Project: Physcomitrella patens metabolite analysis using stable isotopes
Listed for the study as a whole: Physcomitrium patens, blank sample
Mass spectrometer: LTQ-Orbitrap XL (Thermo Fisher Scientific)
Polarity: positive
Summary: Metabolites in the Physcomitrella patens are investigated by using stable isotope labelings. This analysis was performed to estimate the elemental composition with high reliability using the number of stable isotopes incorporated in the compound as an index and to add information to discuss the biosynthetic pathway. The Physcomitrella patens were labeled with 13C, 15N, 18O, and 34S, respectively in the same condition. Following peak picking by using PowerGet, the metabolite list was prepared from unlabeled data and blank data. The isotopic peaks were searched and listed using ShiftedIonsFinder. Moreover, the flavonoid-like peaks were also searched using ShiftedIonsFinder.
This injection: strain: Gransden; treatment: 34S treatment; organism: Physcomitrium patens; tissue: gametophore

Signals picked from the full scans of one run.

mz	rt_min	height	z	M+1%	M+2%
261.144	17.47	2.3e7	1	13	1
188.071	17.47	1.5e7	1	11	1
187.152	17.49	1.2e8	-	-	-
374.300	17.49	1.2e7	1	11	-
272.176	17.49	1.7e6	1	19	-
205.097	17.52	9.2e7	1	12	1
409.187	17.52	5.7e6	1	24	-
188.071	17.54	1.4e7	1	11	1
555.219	17.54	2.2e6	1	26	-
321.184	17.59	1.3e6	1	15	67
390.187	17.64	1.5e6	1	15	-
214.655	17.64	1.5e6	2	41	-
371.641	17.67	1.0e6	2	32	-
323.196	17.69	4.3e6	1	18	2
199.649	17.72	4.7e6	2	24	-
600.215	17.90	2.1e6	1	28	5
316.212	17.94	1.3e6	1	19	-
462.161	18.04	2.6e6	1	22	-
390.187	18.04	2.2e6	1	17	-
323.196	18.04	1.7e6	1	19	1
147.044	18.04	1.5e6	1	9	-
392.218	18.04	9.4e5	1	20	2
163.039	18.07	1.5e6	-	-	-
265.112	18.07	1.1e6	1	13	5
261.181	18.13	2.1e6	1	13	-
513.124	18.17	1.7e6	1	23	3
548.161	18.17	1.3e6	1	22	4
427.157	18.23	2.3e6	1	17	-
367.160	18.23	1.0e6	1	18	-
299.076	18.26	2.3e6	1	14	1
163.039	18.26	2.0e6	1	10	-
452.213	18.32	1.7e6	1	21	-
295.129	18.38	2.1e7	1	15	1
275.196	18.38	1.6e7	1	14	1
667.235	18.38	1.6e6	1	33	8
705.308	18.40	1.7e6	1	36	7
411.186	18.47	1.0e7	1	19	2
390.140	18.50	2.0e6	1	17	-
355.102	18.50	1.1e6	1	16	-
273.217	18.58	1.3e6	1	16	-
344.134	18.63	1.6e6	1	18	-
206.657	18.66	5.7e7	2	26	-
412.307	18.66	1.1e7	1	25	3
369.707	18.66	2.3e6	2	43	-
373.296	18.69	1.2e6	1	23	-
187.152	18.72	4.0e6	2	24	-
408.177	18.72	2.1e6	1	23	-
378.649	18.75	4.1e6	2	41	-
379.647	18.75	2.7e6	2	44	-
738.280	18.75	1.1e6	1	40	65
493.183	18.77	1.1e6	2	50	-
296.160	18.86	7.4e6	1	16	1
229.155	18.86	5.6e6	1	13	-
386.647	18.88	2.3e6	2	38	-
424.172	18.88	1.7e6	1	19	4
387.645	18.88	1.5e6	2	34	-
155.154	18.94	2.1e7	1	10	-
207.159	18.94	4.1e6	-	-	-
337.212	18.96	2.8e6	1	21	1
369.644	18.96	2.4e6	2	42	-
370.642	18.96	1.9e6	2	34	-
393.139	18.99	1.9e6	1	17	-
187.152	19.08	2.0e6	2	23	-
531.135	19.11	2.5e6	1	25	4
316.212	19.14	1.3e6	1	16	-
376.223	19.14	9.6e5	1	23	-
378.649	19.19	5.1e6	2	38	-
379.647	19.19	3.7e6	2	38	-
418.161	19.19	1.4e6	1	20	-
337.212	19.22	1.7e6	1	19	1
756.291	19.25	3.8e6	1	39	76
382.161	19.36	1.8e6	1	18	-
273.217	19.39	7.2e6	1	15	1
669.277	19.42	1.0e6	1	38	6
408.177	19.63	1.4e6	1	21	-
443.171	19.63	1.0e6	2	45	-
385.317	19.63	9.5e5	1	20	-
334.140	19.66	2.4e7	1	17	1
720.261	19.66	1.6e6	1	35	7
720.334	19.66	1.2e6	1	40	9
404.155	19.69	1.5e6	1	18	-
436.172	19.72	1.9e6	1	23	-
463.182	19.80	1.6e6	1	21	2
531.135	19.87	4.9e6	1	24	3
548.161	19.87	3.3e6	1	24	5
378.202	19.87	3.0e6	1	17	-
513.124	19.87	2.1e6	1	26	4
378.649	19.90	3.9e6	2	37	-
379.647	19.90	2.7e6	2	35	-
395.097	19.90	1.6e6	1	19	-
382.161	19.92	2.5e6	1	18	-
274.215	19.92	1.4e6	-	-	-
273.217	19.95	1.9e8	1	15	1
545.427	19.95	2.9e6	1	31	4
462.187	20.01	3.2e6	1	27	2
538.213	20.01	3.1e6	1	24	4
444.177	20.01	9.8e5	1	26	-
472.208	20.09	1.1e6	1	26	-
259.202	20.12	2.3e6	1	12	-
363.165	20.15	1.2e6	1	15	-
756.291	20.17	3.8e6	1	37	76
480.162	20.23	1.9e6	1	24	2
382.161	20.28	2.8e7	1	18	1
400.124	20.37	2.1e6	1	18	1
280.121	20.37	1.1e6	1	10	55
436.172	20.46	4.5e6	1	22	1
309.191	20.49	2.1e6	1	15	-
305.189	20.56	4.7e6	1	15	74
273.217	20.59	4.3e6	1	15	-
332.153	20.65	9.8e5	1	16	-
468.161	20.68	2.5e6	1	23	-
669.277	20.71	1.3e6	1	37	7
457.207	20.77	1.6e6	1	23	-
518.217	20.80	1.7e6	1	25	109
287.233	20.83	5.7e7	1	16	1
307.202	20.86	6.2e6	1	17	1
332.153	20.86	1.1e6	1	14	38
393.176	20.89	2.6e6	1	20	-
375.165	20.89	2.6e6	1	16	1
340.160	20.89	2.4e6	1	14	-
413.108	20.89	2.0e6	1	18	-
395.097	20.89	1.6e6	1	18	-
430.135	20.89	1.4e6	1	20	-
249.061	20.89	1.2e6	1	8	-
231.050	20.89	1.0e6	1	9	-
645.260	20.89	9.7e5	1	27	5
305.123	20.89	9.4e5	1	15	-
410.202	20.92	2.0e6	1	19	-
376.223	20.95	2.0e6	1	22	-
461.195	21.01	1.4e6	1	20	75
392.218	21.07	1.2e7	1	22	2
360.129	21.07	1.2e6	1	15	-
429.176	21.12	2.7e6	1	23	2
468.161	21.15	3.7e6	1	22	2
651.266	21.21	1.7e6	1	34	7
384.186	21.27	1.5e6	1	15	-
311.097	21.27	9.9e5	1	10	-
287.242	21.34	3.4e6	-	-	-
621.256	21.34	1.4e6	1	26	-
287.237	21.36	8.9e6	-	-	-
288.231	21.36	3.8e6	-	-	-
287.219	21.36	2.2e6	1	16	-
287.256	21.36	1.6e6	1	15	-
287.210	21.36	1.3e6	1	18	-
287.232	21.39	5.4e8	1	16	1
573.459	21.39	2.0e7	1	32	5
859.684	21.39	7.9e6	1	52	13
476.166	21.39	1.3e6	1	22	-
287.227	21.41	6.5e6	-	-	-
287.178	21.41	9.7e5	-	-	-
287.222	21.44	2.2e6	-	-	-
287.246	21.44	2.0e6	1	13	-
287.250	21.44	1.7e6	1	15	-
287.240	21.46	5.6e6	1	8	-
287.224	21.46	4.9e6	-	-	-
468.161	21.51	1.6e6	1	23	-
490.228	21.57	2.6e6	1	23	-
189.127	21.59	2.9e6	1	14	-
455.191	21.59	2.1e6	1	24	-
832.324	21.59	9.6e5	1	37	7
400.218	21.62	9.4e5	1	13	-
360.129	21.65	6.7e6	1	18	1
591.156	21.65	4.6e6	1	30	5
497.114	21.65	4.0e6	1	19	3
479.103	21.65	2.7e6	1	20	3
252.087	21.65	2.1e6	1	14	-
685.198	21.65	1.9e6	1	31	6
573.145	21.65	1.6e6	1	22	4
362.207	21.65	1.6e6	1	20	-
1027.293	21.65	1.2e6	1	51	18
461.093	21.65	1.2e6	1	21	-
325.092	21.65	9.3e5	1	17	-
933.251	21.65	9.3e5	1	39	12
702.224	21.69	2.5e6	1	31	7
276.144	21.71	8.4e6	1	13	1
220.082	21.71	2.0e6	1	8	-
602.723	21.74	1.3e6	2	61	-
603.721	21.74	1.1e6	2	61	-
431.676	21.77	6.8e6	2	50	-
432.674	21.77	5.8e6	2	46	-
862.344	21.77	1.3e6	1	46	81
346.212	21.82	2.5e7	1	19	1
188.128	21.88	2.9e6	1	8	-
170.118	21.88	1.1e6	1	10	-
577.266	22.00	1.3e6	-	-	-
621.255	22.06	1.4e7	1	35	7
426.197	22.06	3.6e6	1	20	1
409.170	22.06	1.8e6	1	17	2
391.160	22.09	6.5e6	1	18	1
817.334	22.09	2.4e6	1	34	10
373.150	22.09	2.3e6	1	17	-
147.138	22.09	1.4e6	1	12	-
803.355	22.12	3.4e6	1	38	9
820.381	22.12	1.2e6	1	39	7
364.223	22.15	2.9e6	1	20	-
428.213	22.18	2.6e6	1	18	-
651.266	22.18	2.4e6	1	32	-
321.217	22.25	1.1e7	1	19	2
789.375	22.34	4.7e7	1	38	11
395.191	22.34	4.3e7	1	19	2
